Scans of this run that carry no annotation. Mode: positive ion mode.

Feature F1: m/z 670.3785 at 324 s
494.3497 [100]
670.3831 [30]
333.2415 [22]
495.3516 [18]
435.2739 [13]
496.3496 [7]
436.2755 [6]
495.2938 [5]
197.1283 [4]

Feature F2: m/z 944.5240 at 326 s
441.3692 [100]
423.3613 [83]
442.3737 [22]
129.0543 [17]
424.3757 [15]
599.3929 [14]
305.0830 [13]
245.1973 [11]
247.1997 [9]
443.3654 [9]
217.1966 [9]
581.3672 [9]
147.0715 [9]
255.0825 [9]
213.1612 [9]
229.2060 [8]
221.1893 [8]
797.4501 [7]
436.2249 [7]
203.1754 [7]
258.2328 [7]
315.2639 [7]
285.2227 [7]
104.0535 [6]
215.1810 [6]
288.2433 [6]
284.1993 [6]
339.2675 [6]

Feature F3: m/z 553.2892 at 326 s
230.1613 [100]
164.0353 [94]
380.1971 [94]
145.0666 [92]
331.1901 [92]
131.0887 [91]
183.0624 [90]
177.0559 [86]
551.3212 [81]
365.1335 [78]
550.2653 [78]
95.0821 [77]
377.1256 [76]
243.0893 [75]
261.1973 [72]
454.2978 [72]
378.3005 [71]
161.1242 [70]
321.2313 [70]
356.2588 [70]
255.2104 [67]
173.1140 [66]
396.2007 [66]
131.0696 [65]
149.1306 [65]
153.1261 [65]
319.1464 [65]
393.1407 [65]

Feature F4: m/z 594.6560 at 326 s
238.0867 [100]
351.1694 [43]
256.0969 [19]
369.1886 [18]
579.3068 [17]
323.1770 [16]
239.0878 [14]
130.0673 [13]
464.2534 [13]
210.0887 [11]
352.1758 [9]
229.1554 [9]
580.2909 [8]
116.0717 [8]
176.1232 [8]
399.3236 [7]
265.1660 [7]
482.2565 [7]
189.1598 [7]
462.2787 [7]
465.2780 [7]
311.1750 [7]
167.1184 [6]
129.0998 [6]
348.1865 [6]
201.1691 [6]
242.1581 [6]
577.3455 [6]

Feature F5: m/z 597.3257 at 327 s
238.0863 [100]
210.0903 [81]
323.1729 [36]
256.0991 [29]
239.0917 [24]
351.1760 [16]
228.1054 [15]
257.1035 [9]
295.1825 [8]
126.0230 [8]
229.1569 [7]
120.0769 [7]
352.1706 [7]
157.1307 [7]
129.1034 [6]
211.0946 [6]
324.1829 [6]
204.1293 [6]
597.3182 [6]
213.1249 [6]
351.2123 [6]
357.1728 [6]
200.1809 [5]
244.1297 [5]
135.1159 [5]
285.0922 [5]
173.1343 [5]
366.3282 [5]

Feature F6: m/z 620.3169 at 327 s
540.0061 [100]
477.9867 [36]
558.0148 [29]
393.9655 [17]
455.9812 [15]
475.9936 [13]
413.9781 [12]
620.3142 [10]
476.2506 [9]
541.0072 [9]
415.9756 [8]
331.9626 [8]
333.9492 [7]
351.9528 [7]
255.1617 [6]
457.9866 [6]
209.1432 [6]
414.9850 [6]
248.9795 [5]
201.0901 [5]
479.0023 [5]
125.9887 [5]
477.2361 [5]
165.0886 [5]
269.9336 [5]
353.9579 [5]
364.2277 [4]
178.0623 [4]

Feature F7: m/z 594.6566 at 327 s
238.0870 [100]
351.1704 [37]
197.0826 [27]
323.1724 [26]
159.0887 [19]
256.1005 [18]
464.2538 [13]
229.1587 [12]
352.1789 [10]
237.1323 [10]
147.1132 [9]
403.2503 [8]
474.3091 [8]
239.0814 [7]
186.0836 [7]
573.3255 [7]
165.0869 [7]
193.1290 [7]
121.0840 [6]
147.0431 [6]
389.2479 [6]
242.1593 [6]
592.3225 [6]
436.2636 [6]
573.2527 [6]
101.0638 [6]
220.1082 [6]
164.0915 [6]

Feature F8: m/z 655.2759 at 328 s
655.2766 [100]
461.2601 [12]
177.0605 [10]
147.1085 [9]
479.2773 [9]
340.1734 [8]
126.0245 [8]
151.0789 [8]
217.1412 [8]
653.4341 [7]
175.1143 [7]
486.3133 [7]
323.1454 [7]
276.1102 [6]
339.1615 [6]
185.0789 [6]
184.0711 [6]
275.2322 [6]
463.2734 [6]
497.2583 [6]
647.8149 [6]
637.2909 [6]
242.1895 [6]
189.1561 [6]
202.1207 [6]
335.1338 [6]
205.1910 [6]
272.1669 [6]

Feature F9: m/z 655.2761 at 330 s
655.2805 [100]
129.1014 [13]
165.0531 [10]
487.2956 [8]
165.0883 [8]
191.1051 [8]
120.0833 [7]
245.1304 [7]
243.2051 [7]
461.2845 [7]
147.1107 [6]
483.3184 [6]
195.1123 [6]
201.1213 [6]
481.2849 [6]
131.0831 [6]
611.3022 [5]
187.1457 [5]
202.1387 [5]
355.1981 [5]
233.0524 [5]
479.2356 [5]
147.0340 [5]
315.1763 [5]
152.0739 [5]
310.2791 [5]
266.1677 [5]
329.2145 [5]

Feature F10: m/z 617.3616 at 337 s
151.0743 [100]
199.0220 [75]
191.1057 [56]
217.0314 [55]
120.0821 [44]
217.0924 [44]
444.3668 [41]
175.0738 [38]
136.0799 [36]
247.0958 [34]
127.0432 [33]
175.1535 [32]
439.2510 [32]
137.0617 [29]
145.0307 [29]
181.1018 [27]
285.2192 [27]
425.3018 [26]
449.2050 [26]
201.1686 [26]
421.3402 [26]
163.0756 [25]
224.0987 [24]
189.1633 [24]
121.0955 [24]
251.1357 [24]
193.1243 [23]
145.0877 [22]

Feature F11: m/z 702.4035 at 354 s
333.1800 [100]
334.1853 [18]
474.2591 [14]
287.1768 [8]
402.2400 [7]
116.0679 [4]
475.2694 [4]

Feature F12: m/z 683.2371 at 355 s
299.1376 [100]
622.0233 [18]
397.1044 [15]
300.1423 [14]
155.0846 [7]
379.0890 [7]
624.0247 [7]
177.1314 [7]
287.1421 [7]
331.2051 [7]
681.3830 [5]
192.1837 [5]
341.2291 [5]
191.1030 [5]
424.2509 [5]
170.1008 [5]
277.2232 [5]
498.1822 [5]
357.2053 [5]
190.0916 [5]
465.2929 [5]
399.1053 [5]
110.0677 [5]
535.1643 [5]
295.3380 [4]
408.2515 [4]
489.3726 [4]
201.1643 [4]

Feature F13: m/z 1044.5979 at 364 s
468.3066 [100]
490.2870 [24]
469.3184 [23]
184.0722 [13]
104.1091 [12]
470.3148 [12]
452.2669 [5]

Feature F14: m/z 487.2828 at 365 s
431.2161 [100]
104.1062 [27]
285.2373 [8]
432.2225 [4]
146.9824 [4]

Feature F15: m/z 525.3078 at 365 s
184.0766 [100]
269.1669 [34]
185.0844 [12]
270.1709 [10]
297.1600 [6]
98.0636 [4]
282.1641 [4]
199.1770 [4]

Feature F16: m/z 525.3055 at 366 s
184.0771 [100]
269.1626 [31]
185.0799 [24]
297.1537 [18]
270.1729 [8]
161.1358 [8]
298.1597 [8]
255.1765 [8]
525.3132 [8]
149.0945 [7]
260.1425 [7]
143.0678 [6]
404.2385 [6]
328.1339 [6]
506.4099 [6]
349.2682 [6]
105.1132 [6]
292.1380 [6]
141.0635 [6]
145.0291 [5]
198.9701 [5]
246.1142 [5]
522.3723 [5]
414.2650 [5]
199.0708 [5]
219.1437 [5]
261.2231 [5]
109.0877 [5]

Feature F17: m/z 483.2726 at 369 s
311.2567 [100]
121.1017 [19]
155.0108 [19]
312.2566 [18]
173.0210 [12]
98.9884 [9]
93.0735 [8]
107.0861 [8]
237.2189 [8]
135.1132 [7]
274.8401 [7]
96.0915 [6]
137.1304 [6]
235.0918 [5]
247.0522 [5]
125.0022 [5]
181.0983 [5]
139.1174 [5]
129.0984 [5]
139.0865 [5]
181.1202 [5]
194.1880 [5]
196.0397 [5]
238.2398 [5]
147.1211 [5]
194.0888 [5]
195.0896 [5]
86.0950 [4]

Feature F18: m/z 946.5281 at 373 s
494.3221 [100]
495.3220 [33]
716.3990 [27]
263.1363 [26]
577.3032 [25]
229.1529 [21]
831.4644 [21]
462.2412 [20]
569.3342 [18]
315.1760 [17]
525.3083 [14]
287.1714 [13]
428.2527 [13]
184.0743 [12]
603.3089 [12]
718.3929 [11]
832.4601 [11]
496.3276 [10]
541.3331 [10]
684.3973 [10]
717.4060 [10]
578.2934 [9]
570.3336 [9]
384.2231 [8]
104.1080 [8]
412.2132 [8]
494.2682 [7]
533.2722 [7]

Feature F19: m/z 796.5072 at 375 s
516.3068 [100]
457.2340 [55]
104.1065 [50]
517.3099 [28]
458.2413 [12]
459.2469 [5]
146.9790 [4]
105.1121 [4]

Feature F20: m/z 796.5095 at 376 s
516.3037 [100]
457.2315 [55]
104.1084 [29]
517.3112 [22]
458.2335 [13]
494.3220 [6]
184.0655 [5]
459.2397 [5]

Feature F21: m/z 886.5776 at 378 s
516.3083 [100]
517.3146 [24]
457.2354 [24]
104.1070 [22]
458.2357 [12]
518.3224 [6]

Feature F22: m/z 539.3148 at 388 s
483.2467 [100]
104.1070 [48]
484.2465 [8]
146.9797 [7]
337.2760 [7]
184.0762 [4]

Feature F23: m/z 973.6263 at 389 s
520.3376 [100]
521.3434 [27]
104.1073 [18]
542.3299 [12]
543.3148 [10]
391.2497 [8]
462.2919 [8]
184.0760 [7]
520.2433 [6]
328.1898 [6]
277.2148 [5]
521.2952 [5]
302.1354 [5]
313.2307 [5]

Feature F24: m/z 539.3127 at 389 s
483.2453 [100]
104.1065 [62]
333.2404 [23]
123.0424 [12]
365.3024 [10]
146.9825 [10]
347.2898 [8]
365.2694 [6]
147.0495 [6]
337.2740 [6]
371.2831 [5]

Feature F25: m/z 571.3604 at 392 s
184.0713 [100]
217.0843 [34]
247.0951 [22]
185.0801 [13]
216.0733 [9]
291.0874 [8]
129.0540 [7]
159.1052 [6]
313.2791 [6]
303.1044 [6]
114.0592 [6]
175.1525 [5]
277.1926 [5]
568.2723 [5]
291.0406 [5]
110.0623 [5]
145.1009 [5]
163.0755 [5]
175.0753 [5]
257.1906 [5]
319.2619 [5]
496.3481 [5]
159.0858 [5]
344.1523 [5]
520.2787 [5]
109.1016 [5]
177.0910 [5]
181.1019 [5]

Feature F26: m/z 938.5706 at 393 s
454.2918 [100]
313.2731 [68]
314.2746 [26]
436.2764 [20]
455.2907 [17]
437.2889 [9]
216.0645 [7]
393.2394 [7]
518.3271 [6]
184.0744 [6]
476.2822 [6]
282.2809 [4]
456.2968 [4]
456.2632 [4]

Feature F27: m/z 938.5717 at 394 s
454.2920 [100]
313.2727 [56]
436.2824 [26]
455.2965 [18]
314.2776 [12]
393.2423 [7]
437.2906 [6]
184.0743 [6]
476.2678 [5]
216.0610 [5]
456.3087 [5]
518.3199 [5]

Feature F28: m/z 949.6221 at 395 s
184.0729 [100]
496.3398 [76]
497.3399 [17]
185.0808 [6]

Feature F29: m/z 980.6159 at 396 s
184.0737 [100]
496.3371 [76]
454.2899 [25]
497.3376 [17]
455.3004 [13]
313.2696 [8]
519.3174 [8]
498.3408 [7]
436.2656 [6]
295.2318 [5]
340.2957 [5]
496.2578 [5]
339.2836 [5]
518.3154 [4]
498.2632 [4]
185.0762 [4]

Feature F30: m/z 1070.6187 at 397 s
454.2910 [100]
313.2726 [39]
436.2763 [26]
455.2961 [20]
496.3412 [17]
314.2731 [11]
456.2968 [9]
618.2491 [9]
184.0696 [7]
519.3293 [6]
518.3207 [6]
216.0667 [6]
437.2828 [5]
393.2301 [5]
476.2746 [4]
639.3115 [4]

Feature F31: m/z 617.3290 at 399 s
151.0742 [100]
191.1079 [47]
175.0751 [34]
165.0905 [18]
291.0804 [16]
217.0838 [16]
247.0980 [15]
135.1144 [12]
205.1235 [10]
189.0963 [10]
218.0903 [9]
152.0770 [8]
539.9922 [8]
175.1154 [7]
192.1079 [7]
248.1004 [7]
149.1321 [7]
457.2438 [7]
151.0483 [7]
226.0136 [7]
284.1396 [7]
301.1546 [7]
288.9811 [7]
185.0786 [7]
255.0972 [6]
171.1152 [6]
206.0620 [6]
311.1685 [6]

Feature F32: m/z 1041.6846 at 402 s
496.3382 [100]
546.3548 [69]
1041.6930 [30]
184.0750 [23]
547.3610 [23]
497.3415 [20]
104.1073 [20]
518.3192 [16]
599.4302 [7]
498.3468 [5]
519.3237 [5]
105.1064 [4]
528.3509 [4]

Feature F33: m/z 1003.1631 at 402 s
496.3396 [100]
518.3208 [40]
497.3431 [23]
991.6672 [17]
522.3560 [17]
519.3193 [15]
992.6827 [9]
523.3620 [6]
520.3243 [6]
498.3436 [6]
993.7025 [5]

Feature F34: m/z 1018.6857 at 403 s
496.3362 [100]
184.0731 [79]
522.3541 [62]
518.3199 [27]
519.3237 [23]
104.1075 [22]
497.3366 [22]
438.2982 [21]
523.3522 [13]
1018.6869 [9]
520.3224 [7]
498.3476 [7]
504.3439 [5]
524.3665 [5]
462.2946 [4]
459.2464 [4]
439.2930 [4]

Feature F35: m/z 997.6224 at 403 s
496.3412 [100]
497.3428 [99]
518.3214 [93]
498.3467 [57]
184.0737 [37]
519.3268 [33]
104.1062 [24]
993.6774 [21]
994.6706 [17]
499.3467 [14]
992.6826 [12]
522.3524 [12]
520.3263 [7]
478.3299 [6]
185.0741 [6]
459.2506 [6]
479.3294 [5]
480.2939 [5]
496.2585 [5]

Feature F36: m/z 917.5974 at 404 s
480.3083 [100]
438.2971 [56]
339.2894 [56]
462.2972 [27]
481.3132 [25]
439.3026 [16]
340.2909 [15]
544.3292 [7]
496.3436 [6]
420.2866 [6]
463.2973 [5]
482.3128 [5]
440.3032 [5]
266.2849 [4]

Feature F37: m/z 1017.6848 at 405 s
438.2976 [100]
496.3435 [65]
184.0726 [51]
522.3561 [39]
518.3228 [34]
439.3077 [28]
497.3477 [16]
104.1067 [11]
523.3614 [11]
1017.6962 [9]
266.2848 [9]
421.2734 [8]
284.2918 [8]
519.3248 [7]
440.2897 [6]
524.3663 [6]
339.3037 [6]
510.3437 [5]
420.2837 [5]
610.2153 [5]
545.3569 [5]
540.3781 [5]
936.9706 [5]
480.3001 [5]
525.3612 [4]
625.4698 [4]
1013.6660 [4]

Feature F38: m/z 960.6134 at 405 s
480.3090 [100]
184.0742 [56]
522.3550 [46]
339.2862 [30]
481.3122 [22]
523.3629 [20]
518.3196 [16]
462.2979 [15]
216.0615 [7]
496.3416 [7]
419.2492 [7]
438.2950 [7]
340.2925 [6]
502.3078 [5]
463.3034 [5]
519.3297 [4]

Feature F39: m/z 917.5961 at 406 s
480.3067 [100]
339.2884 [68]
438.2968 [58]
462.2980 [27]
481.3124 [22]
340.2924 [13]
439.3026 [10]
284.2961 [7]
216.0606 [7]
463.3036 [6]
482.3088 [4]
420.2568 [4]
198.0549 [4]
482.2610 [4]

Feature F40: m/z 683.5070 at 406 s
683.5098 [100]
622.0311 [4]
280.2310 [3]
497.3032 [2]
329.2802 [2]
345.2639 [2]
124.0808 [2]
166.0862 [2]
330.2750 [2]
285.2241 [2]
289.2095 [2]
423.9285 [2]
198.1251 [2]
373.2814 [2]
266.2752 [2]
507.2974 [2]

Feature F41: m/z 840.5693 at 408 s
544.3370 [100]
485.2666 [32]
104.1074 [24]
545.3384 [22]
486.2719 [10]
546.3501 [6]
544.2748 [6]

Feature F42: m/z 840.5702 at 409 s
544.3361 [100]
545.3417 [25]
104.1071 [24]
485.2658 [23]
486.2673 [6]
184.0714 [6]
546.3386 [5]

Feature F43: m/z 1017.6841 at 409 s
496.3394 [100]
522.3558 [90]
1017.6901 [32]
438.2993 [23]
497.3433 [22]
544.3428 [20]
523.3542 [18]
104.1068 [18]
184.0688 [16]
523.3115 [7]
545.3438 [7]
599.4385 [5]
546.3347 [4]

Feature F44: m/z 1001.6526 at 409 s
522.3544 [100]
523.3563 [26]
104.1073 [14]
482.3600 [11]
184.0707 [9]
544.3301 [9]
480.3456 [7]
524.3568 [5]
523.3108 [4]

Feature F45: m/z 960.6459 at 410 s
522.3543 [100]
523.3602 [27]
184.0733 [11]
104.1048 [8]
544.3410 [5]

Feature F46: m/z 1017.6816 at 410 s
522.3566 [100]
496.3375 [61]
544.3364 [36]
523.3613 [36]
1017.6788 [35]
184.0757 [27]
104.1087 [26]
497.3405 [26]
438.2975 [8]
498.3460 [7]
524.3712 [6]
522.1895 [5]
545.3659 [5]
993.4465 [5]
156.0828 [5]
397.2334 [5]
505.3218 [5]
494.3188 [4]
510.3543 [4]
245.2186 [4]
546.3380 [4]
181.1214 [4]
478.2978 [4]
482.3586 [4]
545.3226 [4]
617.3381 [4]

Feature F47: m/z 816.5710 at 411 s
544.3359 [100]
104.1064 [61]
485.2657 [47]
184.0720 [33]
545.3397 [27]
518.3179 [11]
486.2668 [9]
522.3319 [4]

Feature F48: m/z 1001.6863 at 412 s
522.3517 [100]
480.3464 [54]
523.3619 [29]
482.3618 [21]
104.1080 [16]
481.3441 [13]
524.3504 [13]
544.3377 [12]
184.0716 [8]
545.3379 [8]
504.3436 [7]
483.3658 [6]
502.3288 [5]

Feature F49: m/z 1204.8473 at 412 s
544.3388 [100]
545.3370 [25]
522.3596 [10]
104.1072 [7]
544.2411 [6]

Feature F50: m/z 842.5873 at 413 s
544.3359 [100]
485.2647 [35]
104.1068 [26]
545.3399 [25]
486.2658 [6]
546.3507 [4]

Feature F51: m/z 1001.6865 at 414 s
522.3522 [100]
480.3459 [60]
482.3576 [33]
481.3425 [27]
523.3552 [26]
104.1060 [20]
184.0745 [18]
544.3375 [16]
545.3434 [10]
496.3411 [9]
464.3171 [8]
625.4579 [7]
465.3192 [7]
139.0887 [6]
1001.6717 [6]
437.2196 [6]
104.0898 [6]
502.3334 [5]
191.1085 [5]
230.1339 [5]
524.3613 [5]
543.2694 [5]
166.1177 [5]
441.3384 [5]
441.2365 [5]
595.3002 [5]
438.1912 [5]
496.3008 [5]

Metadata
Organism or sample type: Mus musculus
Mass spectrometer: maXis
Sample: method: C18 reverse phase, ESI positive, maXis Impact HD; material: colon; health: healthy; background: antibiotic treated (ampicillin, vancomycin, neomycin, metronidazole); treatment: vehicle gavage; extract: methanol-water (7:3)
Dataset: Antibiotic Mice All Tissue
